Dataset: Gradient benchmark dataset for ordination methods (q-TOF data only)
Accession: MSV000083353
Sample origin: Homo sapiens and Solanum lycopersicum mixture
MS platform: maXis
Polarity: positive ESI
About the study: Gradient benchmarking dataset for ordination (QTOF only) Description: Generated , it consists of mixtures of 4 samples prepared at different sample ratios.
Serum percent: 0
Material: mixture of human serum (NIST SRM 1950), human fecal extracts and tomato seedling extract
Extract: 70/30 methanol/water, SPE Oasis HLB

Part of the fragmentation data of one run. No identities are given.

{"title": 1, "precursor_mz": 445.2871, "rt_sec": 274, "peaks": [[109.064,147],[119.083,108],[121.063,170],[123.079,120],[135.077,148],[139.112,106],[145.099,107],[155.084,106],[159.078,134],[161.096,135],[163.111,122],[165.125,226],[171.116,151],[173.094,309],[175.110,125],[181.121,142],[183.116,206],[185.130,163],[197.131,135],[201.124,111],[203.142,103],[213.125,104],[227.143,303],[241.155,118],[245.149,188],[265.160,189],[283.166,221],[301.178,276],[311.198,230],[313.216,121],[331.225,301],[391.259,160],[409.272,503],[410.275,172],[427.281,999],[428.288,183]]}

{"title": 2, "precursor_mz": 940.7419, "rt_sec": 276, "peaks": [[86.096,44],[129.101,108],[138.056,25],[181.093,75],[187.068,42],[187.106,999],[188.109,123],[189.114,28],[209.089,131],[228.131,29],[229.141,26],[231.097,27],[242.190,47],[290.145,37],[298.138,96],[300.149,49],[306.174,29],[316.150,63],[318.153,24],[410.232,26],[415.178,25],[428.251,45],[444.227,26],[446.285,24],[461.162,26],[463.224,28],[499.287,99],[500.284,28],[517.291,28],[547.240,40],[565.319,28],[579.271,36],[646.344,41],[717.422,27],[720.364,25],[833.445,30]]}

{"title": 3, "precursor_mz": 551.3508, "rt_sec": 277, "peaks": [[95.079,15],[121.090,19],[124.075,62],[134.097,16],[135.103,22],[136.111,524],[137.112,59],[145.099,22],[165.089,59],[180.100,999],[181.104,91],[182.107,22],[195.103,15],[257.163,22],[259.179,440],[260.181,86],[299.161,19],[300.184,38],[301.193,80],[302.194,48],[305.184,51],[306.193,17],[357.253,16],[389.237,20],[426.273,96],[427.281,35],[529.274,17],[531.374,16],[549.337,22],[549.376,19]]}

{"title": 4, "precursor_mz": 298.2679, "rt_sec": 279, "peaks": [[79.050,58],[81.068,81],[83.072,57],[84.077,88],[91.052,146],[93.072,105],[95.086,99],[97.066,53],[98.061,111],[105.070,185],[107.087,231],[108.079,85],[109.097,202],[119.082,76],[121.101,79],[122.093,62],[123.117,66],[133.082,55],[135.117,136],[150.125,71],[154.119,100],[155.085,64],[170.989,54],[189.121,52],[247.083,54],[250.251,377],[262.247,148],[280.261,999],[281.265,286]]}

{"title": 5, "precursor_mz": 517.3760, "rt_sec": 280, "peaks": [[79.041,38],[85.065,40],[97.061,38],[104.104,116],[112.996,38],[120.086,36],[121.097,37],[131.084,43],[139.035,36],[147.042,37],[163.041,37],[179.106,57],[184.072,999],[185.076,99],[195.095,37],[220.023,34],[221.116,35],[236.088,38],[237.186,37],[247.090,36],[293.126,40],[323.145,41],[485.317,43],[487.369,338],[488.375,98],[499.375,45],[514.257,50],[514.332,40],[515.279,39],[515.363,191]]}

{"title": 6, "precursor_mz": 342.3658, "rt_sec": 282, "peaks": [[105.030,24],[109.101,15],[154.937,18],[184.184,21],[184.204,66],[185.204,26],[186.216,128],[187.224,23],[200.199,23],[202.214,137],[224.059,16],[342.370,999]]}

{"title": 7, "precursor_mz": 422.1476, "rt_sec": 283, "peaks": [[201.082,27],[215.100,14],[241.103,12],[242.105,63],[243.109,18],[254.103,11],[255.120,22],[256.123,125],[257.129,35],[268.120,15],[270.139,999],[271.141,144],[273.102,17],[282.139,48],[283.146,22],[284.154,220],[285.161,45],[300.112,20],[315.143,16],[328.146,30],[342.162,105],[343.168,44],[344.175,126],[345.178,26],[422.153,385]]}

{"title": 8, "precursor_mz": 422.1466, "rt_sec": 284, "peaks": [[201.080,48],[214.099,14],[215.099,17],[241.103,18],[242.108,74],[243.112,21],[255.114,25],[256.124,93],[257.128,41],[270.140,999],[271.143,155],[272.145,13],[282.137,53],[283.145,12],[284.155,250],[285.158,46],[300.114,19],[301.116,11],[315.137,16],[328.146,24],[342.159,100],[343.163,25],[344.175,85],[345.176,26]]}

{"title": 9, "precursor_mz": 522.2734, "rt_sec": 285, "peaks": [[81.061,42],[83.046,29],[88.039,30],[95.084,125],[98.983,45],[107.084,58],[109.100,96],[113.097,40],[121.095,51],[122.104,37],[123.115,69],[133.100,32],[136.108,35],[137.063,42],[155.010,46],[161.129,36],[165.089,43],[166.065,35],[173.020,147],[175.076,33],[175.147,76],[184.077,59],[189.160,48],[223.090,31],[242.128,29],[245.230,58],[252.271,35],[263.235,97],[264.273,115],[265.270,56],[332.257,48],[337.272,999],[338.274,285],[339.285,44],[350.266,119],[425.345,29]]}

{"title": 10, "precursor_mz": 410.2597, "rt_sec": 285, "peaks": [[96.091,74],[142.026,72],[143.002,57],[151.072,67],[161.094,102],[164.075,64],[212.904,54],[232.967,56],[238.077,73],[238.252,999],[239.253,325],[240.253,64],[241.131,79],[256.263,180],[257.265,76],[279.120,61],[321.206,70],[339.222,130],[357.229,90]]}

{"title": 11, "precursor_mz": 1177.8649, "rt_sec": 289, "peaks": [[195.137,10],[339.267,58],[340.271,14],[357.278,999],[358.281,242],[359.284,29],[375.288,159],[376.292,38],[393.298,12],[767.582,18],[785.590,87],[786.595,45],[787.596,10]]}

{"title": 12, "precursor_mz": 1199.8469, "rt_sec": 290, "peaks": [[415.280,999],[416.284,256],[417.288,29],[433.292,53],[434.295,13],[807.571,102],[808.575,46],[809.582,11]]}
